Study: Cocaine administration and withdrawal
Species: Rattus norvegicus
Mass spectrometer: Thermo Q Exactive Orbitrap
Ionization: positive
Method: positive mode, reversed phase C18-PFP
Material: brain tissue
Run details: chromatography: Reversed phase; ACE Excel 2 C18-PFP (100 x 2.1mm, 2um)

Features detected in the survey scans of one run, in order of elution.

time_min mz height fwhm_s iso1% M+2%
6.12 728.4 4.9e4 4 58 -
6.12 414.9 4.2e4 4 - -
6.12 603.5 3.3e4 11 - -
6.13 612.2 9.2e4 5 44 -
6.13 412.0 4.8e4 4 - -
6.13 376.1 4.6e4 15 - -
6.13 694.3 4.2e4 2 62 -
6.13 520.4 4.1e4 4 33 -
6.13 419.1 4.0e4 6 43 -
6.13 412.9 4.0e4 4 - -
6.13 519.3 3.5e4 5 - -
6.14 660.3 8.7e4 4 60 -
6.14 411.0 7.2e4 4 - -
6.14 393.2 6.8e4 3 - -
6.14 403.0 3.8e4 2 - -
6.14 414.1 3.6e4 6 - -
6.14 663.2 3.6e4 4 - -
6.14 640.2 3.5e4 5 65 -
6.14 727.6 3.3e4 2 - -
6.15 101.2 9.2e4 13 - -
6.15 604.3 8.7e4 10 - -
6.15 607.6 7.5e4 13 - -
6.15 658.2 7.4e4 3 64 -
6.15 654.2 7.0e4 5 48 -
6.15 489.3 3.9e4 4 45 -
6.15 532.2 6.5e4 4 - -
6.15 314.2 4.6e4 10 - -
6.15 756.5 3.6e4 3 61 -
6.15 255.0 3.4e4 8 - -
6.16 234.1 4.0e4 14 - -
6.17 714.4 3.8e4 7 63 -
6.17 355.1 3.4e4 3 - -
6.17 338.4 1.3e5 3 35 10
6.18 268.1 7.8e4 4 - -
6.18 300.4 5.2e4 8 - -
6.20 636.2 6.6e4 5 51 -
6.20 605.4 4.1e4 12 - -
6.20 301.0 3.5e4 11 - -
6.20 281.3 3.4e4 9 - -
6.20 254.2 4.1e4 4 - -
6.20 274.2 3.5e4 5 - -
6.21 279.2 4.6e4 20 - -
6.21 423.1 4.4e4 5 - -
6.22 251.1 9.9e4 15 - -
6.23 282.2 9.9e4 4 - -
6.23 700.2 6.7e4 3 56 -
6.23 865.4 3.6e4 3 - -
6.24 141.2 1.3e5 16 - -
6.24 155.1 1.2e5 9 - -
6.24 288.1 3.3e4 6 - -
6.25 268.7 1.2e5 17 14 -
6.25 699.5 3.4e4 2 - -
6.27 206.7 1.1e5 3 - -
6.27 213.0 6.0e4 4 - -
6.28 212.7 8.2e4 8 - -
6.28 208.8 6.8e4 3 - -
6.28 524.2 6.6e4 2 36 21
6.28 200.9 6.5e4 20 - -
6.28 174.1 5.6e4 5 - -
6.28 172.2 8.3e4 4 - -
6.28 204.1 5.3e4 15 - -
6.29 127.2 8.8e4 18 - -
6.29 237.1 3.5e4 21 - -
6.29 300.7 3.5e4 4 - -
6.29 198.0 8.5e4 16 - -
6.29 295.0 5.4e4 5 - -
6.29 216.2 5.1e4 8 - -
6.30 202.0 3.7e4 17 - -
6.30 123.2 3.5e4 8 - -
6.31 221.2 4.3e4 11 - -
6.31 165.0 1.0e5 20 - -
6.31 95.6 4.4e4 4 - -
6.31 220.1 4.3e4 9 - -
6.31 193.2 3.3e4 16 - -
6.32 194.0 1.1e5 13 - -
6.32 212.0 4.7e4 7 - -
6.34 188.0 4.0e4 7 - -
6.36 164.1 9.8e4 28 - -
6.36 96.1 7.6e4 3 - -
6.52 209.8 1.0e5 33 - -
